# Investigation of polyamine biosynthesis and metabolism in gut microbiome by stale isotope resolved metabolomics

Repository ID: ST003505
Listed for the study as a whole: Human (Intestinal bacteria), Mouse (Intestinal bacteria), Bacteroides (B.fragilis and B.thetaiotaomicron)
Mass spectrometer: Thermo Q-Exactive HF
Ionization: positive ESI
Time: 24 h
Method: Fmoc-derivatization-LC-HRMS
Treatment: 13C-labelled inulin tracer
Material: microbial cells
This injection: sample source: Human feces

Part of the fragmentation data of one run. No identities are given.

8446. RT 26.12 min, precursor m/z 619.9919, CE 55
71.0264 617
89.0033 635
112.0045 748
223.0330 827
488.9889 999

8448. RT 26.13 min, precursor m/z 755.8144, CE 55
59.0486 707
156.9584 891
454.2133 999
504.0311 916
520.7168 921
680.7652 981

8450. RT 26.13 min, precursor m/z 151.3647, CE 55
52.2379 761
58.1984 861
63.3910 968
71.0218 821
73.2185 806
80.1599 849
106.5277 932
113.4600 954
148.4222 999

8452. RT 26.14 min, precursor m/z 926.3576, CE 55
74.0656 709
83.0850 718
114.8376 901
216.2471 808
414.4507 739
432.3542 880
575.5848 953
847.2338 999

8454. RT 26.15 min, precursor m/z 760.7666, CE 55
153.8798 724
257.1889 699
447.7073 756
605.6418 999
643.3981 833
697.5982 857

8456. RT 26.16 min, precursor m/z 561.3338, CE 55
58.7678 715
82.8078 688
185.6457 828
422.9420 913
483.4284 999

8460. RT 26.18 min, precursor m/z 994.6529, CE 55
220.2291 731
293.1089 813
400.3315 857
663.7177 974
686.5331 999
853.7876 888

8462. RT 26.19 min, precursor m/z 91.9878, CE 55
50.2556 999
51.6308 960

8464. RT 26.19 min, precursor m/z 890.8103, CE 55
146.1653 875
151.0264 850
409.2889 999
444.9348 830
781.3962 899

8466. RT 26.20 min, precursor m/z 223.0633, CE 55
65.2592 722
65.5420 610
99.9510 851
117.2282 999

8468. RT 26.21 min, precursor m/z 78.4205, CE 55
65.7082 999

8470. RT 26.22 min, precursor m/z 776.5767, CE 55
68.9214 812
73.0811 902
360.9291 995
725.7933 999

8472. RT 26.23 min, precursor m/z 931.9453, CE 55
85.1005 962
86.8734 682
102.8834 664
268.0100 885
421.4380 894
441.4649 999
481.5131 870
573.1351 877
594.2238 815
692.0533 924
758.4440 989

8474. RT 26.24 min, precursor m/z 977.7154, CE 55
162.2043 918
165.8745 789
183.0079 840
347.8099 865
413.9933 999
834.4915 976
898.5717 911

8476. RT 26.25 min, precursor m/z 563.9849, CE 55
55.0469 741
62.0465 792
229.7515 875
517.0623 999

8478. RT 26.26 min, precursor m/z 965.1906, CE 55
76.8595 782
106.2103 999
150.9076 783
165.5228 741
213.1414 715
767.2132 797

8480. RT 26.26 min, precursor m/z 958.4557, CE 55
161.0487 665
189.0864 610
221.1248 575
355.8087 674
449.1200 667
545.4354 691
619.5765 999

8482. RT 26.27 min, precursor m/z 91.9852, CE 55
54.4781 824
62.7034 999
65.7491 908
77.2299 905

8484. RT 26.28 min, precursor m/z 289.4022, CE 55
57.6167 832
58.5219 777
91.7430 929
99.1352 999
137.2065 861
143.4774 923
236.3732 980

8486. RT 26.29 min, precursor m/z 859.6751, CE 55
62.9124 736
95.0258 708
235.0850 896
271.2948 999
279.3276 880
474.6836 877

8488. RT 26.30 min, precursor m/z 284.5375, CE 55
53.5451 675
54.2507 726
61.1902 760
61.6730 632
67.2138 746
86.5641 814
97.3309 781
115.0946 785
123.5138 778
182.3286 753
189.7730 999

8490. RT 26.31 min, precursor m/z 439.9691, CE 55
51.4096 692
55.3007 720
68.3446 900
70.5289 825
90.5229 801
129.5209 841
153.0459 999
174.3596 818
176.5948 847
243.6770 813
359.3297 799
392.5868 939

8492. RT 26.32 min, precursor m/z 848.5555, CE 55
83.2282 817
100.8301 816
111.2705 919
122.0629 927
251.2977 869
433.6597 999

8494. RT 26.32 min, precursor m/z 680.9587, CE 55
51.0087 923
212.1092 868
265.7859 874
344.6631 999
669.3013 981

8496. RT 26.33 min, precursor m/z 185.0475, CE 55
92.9774 899
101.1156 945
104.8986 948
126.9970 999
142.9077 965

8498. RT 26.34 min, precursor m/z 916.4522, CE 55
73.0999 825
182.7873 948
673.5613 910
744.6633 999

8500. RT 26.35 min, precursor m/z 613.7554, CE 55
50.1688 779
54.6747 737
56.7247 883
178.6449 939
490.3465 999

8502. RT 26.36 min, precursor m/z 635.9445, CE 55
92.0760 931
290.9749 825
501.6584 929
564.1593 999

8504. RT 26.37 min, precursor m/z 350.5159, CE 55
55.6554 906
56.2474 725
77.5992 844
88.9696 968
97.3651 882
103.2720 937
122.3932 999
328.5088 907

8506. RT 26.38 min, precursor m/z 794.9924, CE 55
66.6438 766
78.5421 864
82.3372 756
82.5752 819
89.5939 941
90.6912 806
106.5840 999
207.7703 832
401.1061 868
466.5378 897
